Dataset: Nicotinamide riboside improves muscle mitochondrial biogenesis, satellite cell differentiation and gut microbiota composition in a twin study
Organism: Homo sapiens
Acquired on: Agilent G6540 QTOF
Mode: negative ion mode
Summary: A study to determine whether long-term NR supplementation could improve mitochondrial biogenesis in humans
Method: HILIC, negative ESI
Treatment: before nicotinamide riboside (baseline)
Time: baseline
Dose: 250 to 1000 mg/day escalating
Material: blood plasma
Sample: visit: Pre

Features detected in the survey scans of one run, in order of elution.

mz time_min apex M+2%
1049.013 0.47 1.0e3 -
723.000 0.48 1.7e3 -
647.001 0.48 1.7e3 -
410.999 0.48 1.6e3 -
759.004 0.48 1.6e3 -
697.001 0.48 1.5e3 -
733.003 0.48 1.5e3 -
248.996 0.48 1.5e3 -
781.004 0.48 1.5e3 -
861.005 0.48 1.5e3 -
883.006 0.48 1.3e3 -
907.010 0.48 1.3e3 -
897.012 0.48 1.2e3 -
919.011 0.48 1.2e3 -
917.006 0.48 1.1e3 -
951.006 0.48 1.1e3 -
847.005 0.49 1.6e3 -
684.998 0.49 1.5e3 -
805.008 0.49 1.4e3 -
823.004 0.49 1.4e3 -
845.000 0.49 1.2e3 -
911.005 0.49 1.2e3 -
208.985 0.49 1.2e3 -
955.008 0.50 1.1e3 -
298.992 0.51 1.6e3 -
675.002 0.51 1.6e3 -
909.007 0.51 1.4e3 -
887.007 0.51 1.2e3 -
432.993 0.52 1.7e3 -
348.992 0.52 1.4e3 -
839.002 0.52 1.2e3 -
979.006 0.52 1.2e3 -
915.005 0.52 1.1e3 -
897.005 0.52 1.1e3 -
288.994 0.53 1.6e3 -
793.006 0.53 1.5e3 -
717.001 0.54 1.5e3 -
602.990 0.54 1.4e3 -
310.992 0.54 1.1e3 -
853.013 0.54 1.1e3 -
362.994 0.55 1.6e3 -
524.991 0.55 1.3e3 -
891.004 0.55 1.2e3 -
859.006 0.55 1.2e3 -
352.990 0.56 1.6e3 -
1015.009 0.56 1.0e3 -
689.000 0.58 1.3e3 -
873.002 0.58 1.2e3 -
981.003 0.58 1.1e3 -
780.992 0.59 1.4e3 -
850.996 0.59 1.0e3 -
941.010 0.61 1.0e3 -
442.991 0.63 1.4e3 -
691.000 0.63 1.4e3 -
750.996 0.63 1.3e3 -
236.982 0.63 1.2e3 -
741.003 0.64 1.2e3 -
1089.013 0.64 1.0e3 -
661.004 0.65 1.7e3 -
525.000 0.65 1.6e3 -
705.000 0.65 1.5e3 -
749.001 0.65 1.4e3 -
575.003 0.65 1.4e3 -
739.004 0.65 1.2e3 -
266.990 0.65 1.1e3 -
711.004 0.66 1.7e3 -
286.991 0.66 1.5e3 -
292.992 0.66 1.4e3 -
282.999 0.66 1.3e3 -
769.006 0.66 1.3e3 -
773.008 0.66 1.2e3 -
246.999 0.66 1.1e3 -
903.010 0.66 1.1e3 -
834.996 0.66 1.0e3 -
991.008 0.66 1.0e3 -
841.013 0.66 1.0e3 -
256.988 0.67 1.7e3 -
360.993 0.67 1.5e3 -
801.003 0.67 1.5e3 -
330.995 0.67 1.5e3 -
176.998 0.67 1.3e3 -
793.002 0.67 1.2e3 -
851.006 0.67 1.2e3 -
234.996 0.67 1.0e3 -
428.992 0.68 1.6e3 -
816.571 0.68 1.5e3 -
689.006 0.68 1.3e3 -
929.008 0.68 1.1e3 -
222.998 0.68 1.1e3 -
204.991 0.68 1.1e3 -
293.176 0.68 1.1e3 -
200.997 0.68 1.0e3 -
518.999 0.69 1.7e3 -
963.005 0.69 1.2e3 -
821.004 0.69 1.2e3 -
248.997 0.69 1.2e3 -
873.010 0.69 1.1e3 -
742.538 0.69 1.0e3 -
206.990 0.69 1.0e3 -
701.003 0.70 1.6e3 -
643.001 0.70 1.6e3 -
779.002 0.70 1.3e3 -
973.017 0.70 1.0e3 -
1007.005 0.70 1.0e3 -
792.532 0.71 1.5e3 -
298.994 0.71 1.3e3 -
224.997 0.71 1.1e3 -
252.989 0.72 1.6e3 -
273.000 0.72 1.4e3 -
743.006 0.72 1.3e3 -
320.995 0.73 1.5e3 -
240.993 0.73 1.4e3 -
683.003 0.73 1.4e3 -
773.002 0.73 1.2e3 -
914.999 0.73 1.1e3 -
727.000 0.74 1.4e3 -
766.997 0.74 1.2e3 -
250.993 0.75 1.4e3 -
364.995 0.76 1.4e3 -
794.539 0.76 1.1e3 -
797.004 0.77 1.2e3 -
879.014 0.77 1.1e3 -
366.990 0.78 1.4e3 -
817.010 0.78 1.1e3 -
714.997 0.80 1.1e3 -
370.999 0.81 1.4e3 -
702.992 0.81 1.3e3 -
306.993 0.81 1.3e3 -
607.004 0.82 1.5e3 -
388.999 0.83 1.5e3 -
320.999 0.84 1.3e3 -
679.003 0.84 1.2e3 -
246.997 0.84 1.1e3 -
901.011 0.84 1.0e3 -
250.995 0.85 1.3e3 -
512.994 0.85 1.3e3 -
802.999 0.85 1.1e3 -
575.003 0.85 1.1e3 -
236.981 0.86 1.4e3 -
855.658 0.87 1.4e3 -
330.989 0.87 1.1e3 -
426.988 0.88 1.4e3 -
494.991 0.88 1.4e3 -
773.003 0.88 1.2e3 -
290.998 0.89 1.3e3 -
740.993 0.89 1.1e3 -
847.002 0.89 1.0e3 -
334.991 0.93 1.5e3 -
715.002 0.93 1.5e3 -
857.640 0.93 1.2e3 -
360.995 0.93 1.2e3 -
658.996 0.93 1.1e3 -
667.006 0.93 1.1e3 -
373.001 0.94 1.5e3 -
258.995 0.94 1.5e3 -
238.995 0.94 1.1e3 -
773.580 0.94 1.1e3 -
366.992 0.94 1.1e3 -
853.007 0.94 1.0e3 -
650.997 0.95 1.1e3 -
829.005 0.95 1.1e3 -
480.993 0.96 1.5e3 -
510.994 0.96 1.3e3 -
790.572 0.98 1.4e3 -
328.992 1.00 1.1e3 -
813.536 1.00 1.1e3 -
683.001 1.01 1.4e3 -
699.004 1.02 1.3e3 -
919.002 1.02 1.3e3 -
799.005 1.02 1.1e3 -
814.999 1.02 1.1e3 -
941.006 1.02 1.0e3 -
556.996 1.03 1.7e3 -
677.001 1.03 1.7e3 -
360.995 1.03 1.6e3 -
612.999 1.03 1.6e3 -
222.992 1.03 1.6e3 -
496.997 1.03 1.6e3 -
622.998 1.03 1.6e3 -
982.999 1.03 1.6e3 -
620.998 1.03 1.6e3 -
570.998 1.03 1.5e3 -
638.996 1.03 1.5e3 -
749.002 1.03 1.4e3 -
94.994 1.03 1.4e3 -
767.007 1.03 1.4e3 -
606.997 1.03 1.4e3 -
803.002 1.03 1.4e3 -
378.993 1.03 1.4e3 -
883.010 1.03 1.3e3 -
809.005 1.03 1.3e3 -
733.006 1.03 1.3e3 -
771.005 1.03 1.3e3 -
819.004 1.03 1.3e3 -
773.005 1.03 1.2e3 -
844.993 1.03 1.2e3 -
775.004 1.03 1.2e3 -
206.989 1.03 1.2e3 -
833.006 1.03 1.2e3 91
200.998 1.03 1.1e3 -
